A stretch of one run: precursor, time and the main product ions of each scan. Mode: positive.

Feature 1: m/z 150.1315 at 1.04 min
{"masses": [93.0534, 103.9563, 106.0670, 107.0722, 108.0831, 116.9320, 118.0672, 120.0825, 121.0943, 134.0961, 135.1033, 136.1099, 137.9734, 148.1066, 150.1281],
 "heights": [100, 133, 70, 101, 107, 96, 78, 100, 92, 455, 999, 170, 94, 88, 324]}

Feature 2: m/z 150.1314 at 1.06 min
{"masses": [91.0572, 114.9568, 118.0651, 118.9317, 120.0791, 121.0813, 122.0181, 134.0979, 134.9435, 135.1038, 135.9403, 136.1075, 136.9701, 148.1043],
 "heights": [124, 111, 35, 137, 299, 52, 116, 436, 222, 999, 70, 240, 157, 72]}

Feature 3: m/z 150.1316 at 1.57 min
{"masses": [104.9040, 106.0670, 116.9390, 117.9310, 119.0727, 120.0821, 121.0944, 133.0947, 134.0957, 134.9449, 135.1048, 136.1088, 136.9934],
 "heights": [121, 132, 128, 134, 207, 238, 112, 134, 693, 161, 999, 235, 134]}

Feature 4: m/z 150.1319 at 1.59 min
{"masses": [50.9135, 88.9510, 91.0524, 92.9018, 94.0621, 99.0048, 115.0528, 115.1019, 116.9379, 117.0681, 120.0801, 121.0906, 121.9392, 122.0533, 122.0951, 125.9893, 134.0963, 134.8449, 134.9412, 135.1042, 136.1050, 137.1122, 150.1294],
 "heights": [48, 23, 62, 64, 67, 48, 61, 23, 71, 77, 141, 74, 57, 21, 101, 87, 614, 28, 79, 999, 102, 29, 137]}

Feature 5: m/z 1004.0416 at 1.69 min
{"masses": [184.1035, 360.3175, 686.7433, 691.8951, 692.7487, 738.2684, 774.3053, 810.2376, 943.9883, 944.1399, 944.9836, 945.9618, 946.0254, 946.7577, 948.9328],
 "heights": [129, 77, 98, 109, 77, 109, 100, 125, 999, 89, 277, 91, 82, 86, 39]}

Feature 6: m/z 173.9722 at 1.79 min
{"masses": [88.9529, 97.9580, 106.9666, 110.9739, 111.9235, 115.9703, 116.9755, 120.9542, 124.9883, 125.9580, 125.9758, 133.0001, 133.9798, 134.9442, 138.9264, 138.9528, 139.9509, 140.9487, 142.0946, 142.9856, 145.9493, 150.0115, 156.9609, 157.9604, 163.9593],
 "heights": [126, 171, 128, 100, 111, 90, 128, 94, 126, 77, 126, 73, 162, 122, 75, 354, 105, 100, 90, 145, 49, 122, 999, 113, 147]}

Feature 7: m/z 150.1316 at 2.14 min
{"masses": [103.0553, 104.0091, 105.0672, 107.0738, 109.1243, 119.9387, 120.0810, 122.0203, 122.0951, 133.0828, 134.0958, 134.9443, 135.0623, 135.1031, 136.1074, 136.1747, 148.1164, 150.1277],
 "heights": [130, 84, 152, 101, 110, 42, 322, 82, 53, 84, 860, 88, 108, 999, 216, 82, 108, 132]}

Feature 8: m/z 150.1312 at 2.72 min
{"masses": [91.0512, 107.0738, 109.0869, 119.0706, 120.0810, 121.0879, 134.0967, 134.8912, 134.9074, 134.9398, 135.1035, 136.1073, 137.1075, 137.9922, 139.0087, 147.0117],
 "heights": [137, 73, 80, 119, 241, 56, 699, 32, 33, 68, 999, 169, 184, 54, 45, 66]}

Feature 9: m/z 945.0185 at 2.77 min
{"masses": [107.9653, 123.9450, 357.1592, 514.9467, 702.8008, 705.7003, 726.8019, 843.6935, 943.5040],
 "heights": [525, 694, 609, 999, 542, 609, 322, 508, 474]}

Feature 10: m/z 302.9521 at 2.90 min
{"masses": [101.0931, 132.9682, 149.0141, 151.0129, 161.0624, 177.9138, 178.0437, 191.1833, 197.1341, 197.9481, 201.0485, 208.1047, 212.9210, 218.9776, 221.0127, 227.8836, 234.1510, 238.1266, 244.9152, 245.0243, 245.8973, 254.1480, 259.2208, 260.9121, 263.9027, 272.9286, 294.8783, 300.8581],
 "heights": [481, 481, 782, 891, 698, 638, 638, 578, 698, 650, 518, 710, 782, 433, 554, 626, 505, 470, 541, 409, 530, 457, 806, 891, 999, 626, 530, 493]}

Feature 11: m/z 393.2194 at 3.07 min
{"masses": [129.1090, 156.9517, 160.1114, 167.1448, 190.9520, 209.0501, 209.1652, 212.0939, 213.0892, 214.9204, 229.0806, 230.1511, 240.9137, 273.9188, 278.8684, 282.9310, 283.1151, 284.8926, 305.1602, 309.1819, 309.9207, 319.9078, 327.8264, 327.9850, 336.3890, 336.9039, 349.0290, 370.8922],
 "heights": [817, 545, 568, 556, 636, 602, 647, 602, 659, 591, 556, 636, 625, 874, 636, 613, 545, 670, 659, 579, 591, 647, 727, 999, 749, 681, 659, 625]}

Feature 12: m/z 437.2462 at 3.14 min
{"masses": [124.9996, 145.1045, 169.0855, 182.0895, 187.1052, 208.1047, 209.1187, 230.9068, 230.9461, 245.9441, 252.0393, 262.9240, 276.0047, 279.1180, 279.9965, 299.9405, 304.8548, 305.8181, 308.1578, 324.9074, 353.3669, 355.8966, 364.3676, 367.3918, 377.8429, 391.8409, 397.1669, 410.4235],
 "heights": [646, 561, 609, 561, 646, 500, 524, 549, 524, 816, 573, 804, 707, 780, 573, 999, 500, 816, 829, 695, 768, 731, 780, 804, 683, 585, 634, 768]}

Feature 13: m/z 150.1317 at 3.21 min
{"masses": [90.9766, 91.0525, 95.0725, 102.0438, 106.0631, 107.0718, 116.9294, 117.0705, 119.0816, 120.0815, 133.0945, 134.0964, 134.9422, 135.1042, 136.0379, 136.1068, 136.9400, 137.1124, 137.9012, 150.1296],
 "heights": [85, 45, 76, 65, 74, 78, 63, 55, 53, 274, 66, 779, 50, 999, 48, 229, 26, 74, 34, 79]}

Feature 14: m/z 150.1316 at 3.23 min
{"masses": [72.0912, 93.0554, 102.9503, 106.0671, 119.0777, 120.0814, 132.0769, 134.0974, 135.0184, 135.1043, 136.0633, 136.1060, 137.0540],
 "heights": [76, 83, 72, 77, 118, 185, 48, 779, 50, 999, 52, 141, 30]}

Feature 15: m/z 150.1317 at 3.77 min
{"masses": [106.0644, 108.0914, 115.0536, 116.9304, 117.0574, 118.0694, 119.0814, 120.0810, 121.0837, 122.0973, 123.0999, 134.0966, 134.9420, 135.1051, 136.0191, 136.1084, 150.1280],
 "heights": [48, 52, 49, 42, 37, 36, 44, 347, 59, 43, 32, 352, 30, 999, 53, 189, 147]}

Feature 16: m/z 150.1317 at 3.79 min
{"masses": [92.0585, 93.0687, 102.0476, 104.0557, 106.0649, 107.0711, 107.0749, 112.1257, 116.0604, 116.9294, 118.0658, 120.0808, 121.0812, 134.0969, 134.9396, 135.1047, 135.9402, 136.1075, 136.1258, 144.9868, 150.1280],
 "heights": [36, 46, 35, 40, 26, 46, 36, 31, 41, 33, 100, 209, 39, 444, 39, 999, 46, 106, 49, 31, 179]}

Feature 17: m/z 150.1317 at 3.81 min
{"masses": [91.0601, 92.8981, 93.0727, 104.0091, 106.0624, 107.0765, 108.9061, 115.0485, 118.0672, 120.0813, 121.0835, 121.8358, 122.0952, 133.0898, 134.0969, 135.1040, 135.9891, 136.0424, 136.1092, 146.9755, 148.1044],
 "heights": [45, 45, 103, 32, 49, 39, 46, 52, 57, 183, 55, 44, 46, 49, 585, 999, 31, 47, 179, 36, 43]}

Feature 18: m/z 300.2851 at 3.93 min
{"masses": [106.0835, 112.9916, 116.1163, 123.0470, 123.1187, 135.1179, 140.1428, 165.0265, 172.0745, 173.1520, 175.9784, 203.0654, 206.9464, 209.1567, 213.0748, 227.0551, 230.9279, 235.1691, 237.1356, 242.1510, 243.9910, 250.9945, 257.2410, 259.1053, 263.7338, 275.1985, 277.9189, 290.0826],
 "heights": [117, 109, 121, 127, 131, 102, 999, 98, 133, 117, 102, 105, 125, 129, 113, 121, 109, 105, 117, 100, 102, 100, 227, 111, 253, 100, 117, 102]}

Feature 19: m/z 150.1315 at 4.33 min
{"masses": [78.1038, 93.0688, 94.0660, 97.9975, 105.0570, 106.0692, 107.0723, 108.0790, 109.9596, 116.9304, 118.0630, 119.0718, 120.0789, 121.0835, 122.0995, 128.0619, 130.9677, 133.0852, 134.0973, 134.9398, 135.0068, 135.1047, 136.1082, 137.1076, 138.1747, 148.1114],
 "heights": [29, 34, 35, 30, 40, 34, 35, 44, 30, 29, 37, 36, 164, 67, 31, 31, 31, 40, 400, 30, 23, 999, 141, 34, 37, 45]}

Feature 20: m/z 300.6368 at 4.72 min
{"masses": [91.0563, 107.0851, 113.9839, 156.0780, 161.1281, 170.0106, 176.9964, 178.0544, 183.0738, 193.1227, 197.1060, 204.1251, 209.0993, 217.1145, 222.1339, 232.0453, 232.1121, 235.1255, 243.1091, 244.1307, 252.1721, 253.1377, 262.1433],
 "heights": [264, 459, 338, 268, 233, 291, 272, 280, 237, 245, 249, 245, 233, 260, 323, 241, 257, 428, 245, 490, 272, 673, 999]}

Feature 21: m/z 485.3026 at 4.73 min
{"masses": [121.0660, 197.0838, 221.1122, 227.1091, 239.1226, 241.0900, 301.8634, 312.0724, 319.2442, 326.9949, 330.3395, 337.2469, 358.6577, 362.4100, 387.0941, 412.2853, 413.2343, 413.2919, 414.2605, 422.2111, 430.2949, 432.3000, 446.1401, 448.3110, 449.3109, 466.3200, 483.2516, 483.3379],
 "heights": [134, 177, 142, 134, 147, 157, 159, 142, 331, 182, 172, 610, 137, 192, 134, 999, 149, 228, 157, 142, 390, 147, 190, 175, 197, 268, 268, 139]}

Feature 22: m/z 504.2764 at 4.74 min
{"masses": [139.0041, 165.0981, 191.0649, 197.0810, 216.0424, 233.1258, 242.0582, 252.0203, 259.0925, 266.1100, 277.1068, 277.2194, 323.1556, 327.2181, 339.0776, 339.1362, 363.7904, 366.9134, 383.9173, 385.0998, 385.1544, 390.3233, 425.6942, 447.2926, 462.8472, 488.2946, 489.2670, 501.3895],
 "heights": [552, 680, 638, 521, 563, 404, 500, 457, 542, 584, 425, 744, 542, 521, 999, 542, 616, 755, 574, 606, 584, 574, 414, 404, 670, 404, 404, 414]}

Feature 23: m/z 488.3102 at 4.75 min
{"masses": [114.0752, 161.0977, 163.1248, 168.0700, 181.0892, 182.1136, 203.0655, 225.0743, 241.0870, 285.1080, 288.1268, 292.9028, 294.0143, 298.1303, 301.9671, 317.0563, 346.1650, 369.2004, 376.1967, 384.4322, 413.2644, 420.8546, 425.1934, 428.8659, 470.2924, 470.8149, 471.2933, 471.4672],
 "heights": [455, 496, 406, 317, 331, 413, 434, 365, 358, 351, 565, 338, 393, 344, 393, 324, 406, 365, 351, 524, 999, 379, 358, 379, 930, 462, 324, 386]}

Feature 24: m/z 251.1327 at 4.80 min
{"masses": [93.0286, 99.9836, 115.9556, 115.9791, 118.0047, 121.0280, 122.0337, 134.9422, 136.9866, 138.9572, 148.9607, 149.0575, 152.9475, 157.0117, 165.9790, 170.9903, 175.0425, 176.9805, 188.9664, 191.9463, 192.9402, 198.9177, 199.9918, 205.1258, 215.0345, 227.0792, 232.9496, 234.9481],
 "heights": [96, 122, 181, 99, 163, 999, 172, 105, 99, 186, 128, 684, 143, 128, 215, 186, 128, 151, 172, 117, 137, 137, 111, 166, 119, 134, 160, 134]}

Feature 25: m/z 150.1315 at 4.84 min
{"masses": [91.0696, 94.0777, 103.0474, 104.0072, 105.0583, 106.0671, 107.0803, 108.0895, 115.0551, 117.0683, 118.0642, 120.0800, 121.0856, 122.1019, 123.1045, 134.0970, 135.1047, 135.9567, 136.1073, 137.1078, 150.1292],
 "heights": [32, 25, 37, 41, 22, 39, 33, 45, 23, 34, 36, 313, 70, 32, 26, 603, 999, 25, 229, 37, 144]}

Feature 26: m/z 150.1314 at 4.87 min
{"masses": [64.8961, 91.0525, 95.0705, 96.9954, 103.0554, 104.9999, 105.0570, 106.0641, 107.0755, 108.0935, 116.9305, 117.0682, 118.0630, 119.0739, 120.0814, 121.0310, 121.0851, 121.9786, 122.0952, 133.0737, 133.0944, 134.0966, 134.9444, 135.1039, 136.1097, 137.0704, 137.1077],
 "heights": [59, 32, 45, 34, 30, 27, 40, 59, 40, 52, 71, 61, 49, 40, 256, 29, 35, 32, 117, 32, 36, 711, 45, 999, 145, 26, 38]}

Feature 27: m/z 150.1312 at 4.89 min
{"masses": [75.9104, 92.0523, 95.0686, 106.0638, 107.0924, 108.0729, 108.9062, 118.0653, 119.0881, 120.0801, 121.0846, 122.0953, 133.0761, 134.0964, 135.1041, 136.1081, 137.1078, 150.1292],
 "heights": [34, 25, 28, 57, 23, 27, 22, 29, 27, 155, 55, 21, 32, 554, 999, 175, 21, 209]}

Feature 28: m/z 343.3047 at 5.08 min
{"masses": [101.9534, 107.0492, 109.1016, 119.9607, 125.0242, 155.0702, 157.1041, 181.1080, 183.1142, 183.1780, 184.1822, 187.0127, 189.9060, 201.0769, 203.0373, 203.1309, 225.0446, 240.2318, 241.2360, 243.0533, 243.1961, 268.9650, 270.8482, 270.9465, 279.8935, 299.8890, 302.8533, 341.2287],
 "heights": [117, 139, 179, 179, 173, 194, 182, 200, 114, 148, 151, 136, 136, 130, 130, 151, 111, 999, 280, 120, 114, 126, 148, 240, 194, 139, 136, 151]}

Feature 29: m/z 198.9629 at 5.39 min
{"masses": [97.9918, 101.9494, 116.9312, 121.0290, 122.9486, 125.0020, 125.1355, 133.0349, 134.9390, 138.9537, 139.9444, 140.9576, 141.0271, 148.9754, 149.0240, 153.0620, 156.9622, 157.0368, 157.9709, 158.9710, 160.9817, 168.9718, 170.9722, 174.9734, 175.9812, 176.9821, 188.9720, 194.9886],
 "heights": [182, 173, 152, 228, 137, 185, 164, 179, 197, 364, 49, 443, 149, 197, 121, 125, 999, 134, 49, 109, 118, 131, 146, 559, 125, 137, 137, 106]}

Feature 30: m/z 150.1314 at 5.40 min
{"masses": [72.0997, 91.0544, 93.0702, 94.0777, 105.0694, 106.0629, 107.0721, 108.0758, 118.0651, 119.0685, 120.0801, 120.1154, 121.0858, 122.0985, 123.1001, 124.0713, 131.0703, 134.0963, 134.9445, 135.1045, 136.1080, 148.1094, 150.1282],
 "heights": [46, 30, 50, 28, 20, 24, 32, 22, 30, 30, 189, 26, 51, 35, 22, 31, 24, 659, 30, 999, 274, 32, 113]}

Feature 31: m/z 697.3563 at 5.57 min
{"masses": [208.1766, 240.9141, 261.1372, 298.9592, 305.0982, 322.8768, 329.1254, 353.1089, 357.1606, 365.1660, 376.1891, 377.6690, 388.8897, 406.2413, 426.7955, 459.2835, 492.9101, 494.8340, 498.6618, 498.8485, 517.2120, 533.2892, 535.2899, 552.7897, 613.9442, 619.4051, 665.1176, 695.4215],
 "heights": [594, 695, 826, 681, 594, 594, 767, 767, 999, 681, 912, 811, 637, 767, 956, 724, 594, 608, 826, 898, 594, 623, 709, 811, 681, 608, 709, 637]}

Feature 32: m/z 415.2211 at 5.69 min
{"masses": [91.0563, 95.0511, 104.0579, 107.0865, 109.0662, 117.0698, 118.0760, 119.0854, 120.0879, 129.0571, 133.0667, 134.0651, 135.0806, 136.0857, 145.0997, 157.0940, 179.0515, 189.0128, 238.0774, 259.9421, 279.1512, 283.2153, 284.0102, 308.8813, 310.8958, 323.9897, 361.2630, 394.8342],
 "heights": [66, 56, 63, 233, 61, 79, 72, 999, 260, 61, 97, 65, 236, 101, 55, 51, 63, 64, 66, 53, 53, 57, 70, 53, 54, 61, 69, 62]}

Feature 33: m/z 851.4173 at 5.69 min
{"masses": [129.0481, 134.9996, 197.1257, 337.2075, 348.1896, 358.6690, 434.9415, 437.1953, 438.1989, 438.2538, 439.2021, 670.3267, 690.7919, 717.1713, 726.8609],
 "heights": [21, 23, 24, 27, 28, 29, 21, 999, 282, 31, 140, 21, 27, 28, 24]}

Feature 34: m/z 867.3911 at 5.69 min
{"masses": [238.1296, 437.1868, 438.1988, 449.2561, 449.3279, 451.3127, 452.1926, 453.1698, 453.3118, 453.6538, 454.1716, 454.2432, 455.1700, 455.2277, 456.1868, 457.1969, 484.8836, 570.8840, 648.3132, 661.6932, 666.3034, 693.7084, 699.3705, 719.7477, 725.7239, 844.9831, 850.4065, 865.4045],
 "heights": [45, 62, 83, 52, 34, 39, 52, 999, 51, 34, 160, 49, 158, 45, 46, 57, 55, 48, 52, 38, 61, 35, 35, 36, 55, 40, 38, 36]}

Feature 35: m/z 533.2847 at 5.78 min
{"masses": [141.0859, 143.0976, 154.9981, 209.0731, 213.1008, 236.0395, 260.9150, 270.0296, 275.1586, 277.1794, 310.2887, 311.7066, 312.2233, 313.0960, 314.1180, 331.0702, 331.1607, 342.8034, 347.2578, 363.1299, 371.1759, 371.2226, 385.8965, 388.1712, 397.8688, 429.2570, 439.2599, 515.2624],
 "heights": [862, 807, 671, 630, 835, 821, 575, 575, 602, 616, 684, 903, 630, 999, 671, 657, 643, 575, 602, 588, 575, 684, 657, 767, 739, 657, 712, 876]}

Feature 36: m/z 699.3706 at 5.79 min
{"masses": [107.9652, 157.1038, 161.1380, 181.0890, 201.1217, 201.1687, 210.0844, 212.1490, 245.0458, 251.1678, 267.2086, 285.2137, 288.9243, 293.0456, 303.2270, 377.2624, 414.1609, 430.1357, 483.1318, 532.1584, 533.2753, 533.9826, 592.7094, 613.7706, 635.2197, 636.9514, 638.4288, 688.9199],
 "heights": [626, 516, 713, 648, 560, 637, 593, 571, 593, 494, 999, 681, 790, 582, 549, 538, 549, 648, 516, 615, 494, 538, 571, 637, 571, 516, 494, 702]}

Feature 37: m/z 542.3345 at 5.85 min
{"masses": [104.1076, 150.9665, 158.0909, 177.0838, 184.0731, 233.1442, 245.1147, 253.0990, 275.1690, 283.1960, 300.9273, 309.0915, 324.8933, 325.8769, 327.1212, 337.8696, 347.1917, 378.9077, 379.2526, 395.2143, 397.8536, 415.2518, 424.4677, 481.2230, 498.4843, 499.0087, 507.4912, 539.3777],
 "heights": [230, 124, 96, 126, 999, 119, 134, 146, 111, 134, 143, 121, 99, 158, 121, 178, 101, 111, 124, 129, 111, 114, 101, 119, 158, 104, 161, 106]}

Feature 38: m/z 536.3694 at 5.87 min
{"masses": [104.1079, 105.1142, 132.1030, 133.1039, 137.1334, 148.1215, 149.0579, 178.1059, 197.0950, 203.0486, 219.0512, 234.1304, 252.1393, 265.1759, 293.1280, 293.2027, 297.9002, 305.2094, 309.1193, 329.1253, 332.9418, 396.7744, 428.8003, 432.0991, 452.7896, 463.3741, 485.9405, 533.2748],
 "heights": [999, 274, 711, 338, 284, 243, 234, 274, 234, 243, 261, 225, 432, 284, 306, 225, 266, 202, 234, 202, 279, 292, 302, 261, 243, 194, 234, 274]}

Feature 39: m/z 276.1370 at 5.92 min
{"masses": [98.9745, 99.9855, 101.0010, 110.9752, 125.1020, 128.9825, 131.0007, 131.0896, 133.0618, 140.9830, 147.0300, 149.0121, 152.9820, 156.0369, 169.9379, 173.0120, 177.0104, 185.8984, 186.9119, 187.0997, 191.0222, 199.9550, 201.0081, 203.0245, 209.9663, 210.9454, 240.9386, 259.2238],
 "heights": [333, 211, 217, 241, 228, 214, 999, 350, 238, 221, 245, 578, 224, 421, 231, 659, 285, 214, 245, 241, 343, 238, 367, 394, 228, 245, 217, 214]}

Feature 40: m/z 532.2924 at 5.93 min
{"masses": [104.1086, 111.0810, 129.0526, 132.1044, 133.1014, 177.0518, 208.1075, 215.1833, 223.1317, 224.1764, 273.8729, 276.1335, 281.2032, 295.1277, 298.9417, 311.0711, 313.1455, 317.2437, 322.1760, 351.2339, 375.2206, 394.8539, 395.8273, 397.7817, 421.2261, 427.3051, 455.8095, 516.1260],
 "heights": [630, 561, 575, 739, 780, 616, 917, 862, 643, 561, 616, 588, 766, 616, 753, 561, 643, 657, 602, 616, 643, 575, 753, 999, 588, 780, 588, 616]}

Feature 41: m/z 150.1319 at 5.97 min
{"masses": [76.9769, 103.0574, 105.0570, 106.0627, 107.0729, 108.0749, 109.1015, 117.0753, 118.0697, 119.0716, 120.0810, 133.0875, 133.8830, 134.0968, 134.9477, 135.1044, 136.1068, 137.1139, 148.1121],
 "heights": [23, 26, 23, 45, 53, 23, 23, 30, 22, 32, 219, 22, 25, 497, 27, 999, 111, 53, 49]}

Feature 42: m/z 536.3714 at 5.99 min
{"masses": [104.1077, 130.0697, 132.1027, 133.1088, 163.0689, 223.1348, 233.1166, 234.1329, 255.1737, 262.9212, 279.1812, 297.0969, 310.1698, 322.2404, 325.1226, 339.1435, 344.0502, 349.2376, 356.9034, 367.8976, 369.3763, 394.8540, 413.9507, 448.3159, 461.8287, 464.8231, 523.6313, 533.3135],
 "heights": [674, 210, 999, 226, 198, 242, 190, 210, 234, 202, 182, 190, 222, 175, 234, 274, 202, 206, 218, 246, 313, 170, 178, 210, 182, 194, 214, 254]}

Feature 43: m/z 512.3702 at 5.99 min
{"masses": [104.1062, 105.1101, 109.1015, 121.0989, 132.1002, 133.1059, 177.0863, 178.1207, 226.0756, 230.1061, 233.9134, 237.1417, 252.0616, 264.8911, 264.9684, 269.1177, 286.1068, 289.1039, 291.2227, 335.1058, 342.8810, 349.2227, 353.0788, 356.8207, 383.2508, 455.2192, 469.1236, 471.3268],
 "heights": [999, 339, 611, 413, 462, 479, 421, 570, 347, 462, 462, 504, 570, 339, 520, 611, 388, 619, 405, 396, 405, 512, 380, 347, 578, 380, 438, 529]}

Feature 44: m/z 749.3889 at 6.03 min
{"masses": [107.9721, 175.9544, 270.9755, 293.2091, 299.1445, 305.1255, 321.1241, 351.1589, 431.0111, 486.1986, 488.1797, 523.2847, 526.0608, 531.7682, 536.8007, 551.2738, 574.7701, 580.2221, 580.8614, 611.7753, 614.8705, 620.8314, 634.8585, 636.2532, 675.3746, 685.3724, 729.2550, 747.3808],
 "heights": [811, 666, 695, 680, 594, 565, 753, 652, 999, 521, 623, 695, 999, 492, 463, 840, 507, 811, 579, 695, 579, 550, 478, 492, 594, 709, 652, 536]}

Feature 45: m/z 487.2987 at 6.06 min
{"masses": [104.1084, 123.0446, 132.1019, 135.1153, 136.0374, 185.0388, 202.2265, 216.9263, 233.0736, 261.1815, 273.0792, 275.1649, 276.8379, 290.1905, 295.0724, 314.8058, 323.1871, 337.8430, 343.2637, 345.2687, 346.8644, 356.7410, 388.8808, 401.2177, 401.2656, 403.3372, 413.2577, 473.8241],
 "heights": [649, 595, 340, 372, 669, 999, 287, 468, 478, 404, 436, 627, 510, 691, 446, 393, 383, 446, 340, 500, 436, 340, 627, 510, 415, 489, 617, 446]}

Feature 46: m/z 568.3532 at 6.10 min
{"masses": [104.1077, 105.1074, 117.0706, 124.9998, 164.0796, 184.0741, 185.0794, 199.0344, 220.1072, 240.1009, 289.1449, 300.8826, 303.2068, 305.1054, 317.2020, 333.2072, 343.1432, 351.2083, 385.2690, 386.2728, 463.8802, 499.0001, 507.2494, 541.0524, 550.3312, 551.3426, 565.2502, 565.3491],
 "heights": [354, 40, 24, 24, 24, 999, 85, 25, 28, 22, 28, 24, 28, 24, 23, 32, 23, 23, 32, 24, 30, 28, 29, 23, 34, 24, 25, 29]}

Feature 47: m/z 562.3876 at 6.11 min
{"masses": [104.0540, 104.1073, 105.1088, 123.0384, 124.0892, 132.1011, 145.0975, 178.1070, 184.0797, 201.1306, 263.1610, 267.1210, 279.1450, 288.9182, 335.2374, 349.1302, 365.1510, 378.1142, 390.9217, 391.1971, 398.2032, 421.1614, 440.8223, 442.4868, 461.2561, 463.3018, 473.2411, 479.1866],
 "heights": [104, 999, 198, 104, 89, 544, 96, 404, 106, 121, 89, 76, 94, 93, 94, 85, 76, 102, 121, 85, 119, 96, 104, 96, 104, 76, 104, 100]}

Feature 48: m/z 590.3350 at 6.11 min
{"masses": [104.1056, 105.1075, 123.0406, 146.9812, 185.1397, 221.1122, 223.1261, 224.9014, 235.0962, 265.0660, 279.1815, 315.0966, 319.2256, 350.1946, 392.2054, 395.8200, 407.2611, 418.8733, 442.8386, 458.2907, 484.8141, 487.2360, 500.7888, 519.2194, 525.2819, 531.2516, 532.2590, 533.2523],
 "heights": [299, 96, 69, 211, 78, 142, 72, 88, 99, 64, 87, 105, 60, 60, 63, 73, 63, 78, 79, 116, 76, 60, 75, 66, 61, 999, 136, 142]}

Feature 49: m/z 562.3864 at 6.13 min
{"masses": [104.1074, 105.0326, 105.1142, 121.0989, 132.1008, 133.1036, 158.9628, 178.1037, 235.0898, 236.0887, 252.1310, 275.0896, 293.9119, 319.9510, 345.1623, 351.2228, 365.2381, 368.9443, 388.2305, 401.2346, 449.3110, 465.1364, 471.3463, 487.2706, 496.8057, 555.6849, 559.3219, 559.3972],
 "heights": [999, 114, 144, 116, 626, 300, 149, 141, 164, 119, 124, 144, 116, 141, 146, 139, 116, 146, 129, 119, 156, 136, 124, 134, 116, 129, 116, 124]}

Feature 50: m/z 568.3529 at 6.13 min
{"masses": [104.1087, 105.1108, 117.0661, 124.9996, 151.0716, 155.0850, 184.0739, 185.0766, 186.0889, 195.0996, 199.0359, 224.1467, 247.0251, 258.1126, 293.2095, 350.0005, 352.8623, 378.8842, 385.2740, 386.8593, 439.0018, 473.3661, 482.8218, 491.2596, 534.3788, 536.2805, 550.3288, 556.5438],
 "heights": [391, 129, 52, 96, 50, 69, 999, 65, 62, 64, 74, 58, 58, 68, 64, 56, 68, 58, 56, 66, 59, 55, 67, 53, 60, 66, 162, 53]}

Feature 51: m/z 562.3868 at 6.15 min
{"masses": [104.1076, 109.1016, 123.0471, 145.1021, 179.0729, 189.0540, 209.1079, 211.1013, 220.9611, 223.0849, 270.1477, 279.1514, 307.1526, 308.1614, 321.2018, 330.9186, 333.1597, 357.1706, 375.2170, 382.8576, 393.2739, 398.8902, 433.2744, 443.2320, 473.2797, 477.3582, 487.8376, 505.2384],
 "heights": [535, 484, 587, 422, 669, 494, 505, 608, 494, 515, 443, 484, 999, 546, 453, 618, 535, 700, 515, 535, 464, 587, 474, 628, 577, 494, 453, 433]}

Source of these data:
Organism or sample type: Acropora yongei
Instrument: maXis
Sample: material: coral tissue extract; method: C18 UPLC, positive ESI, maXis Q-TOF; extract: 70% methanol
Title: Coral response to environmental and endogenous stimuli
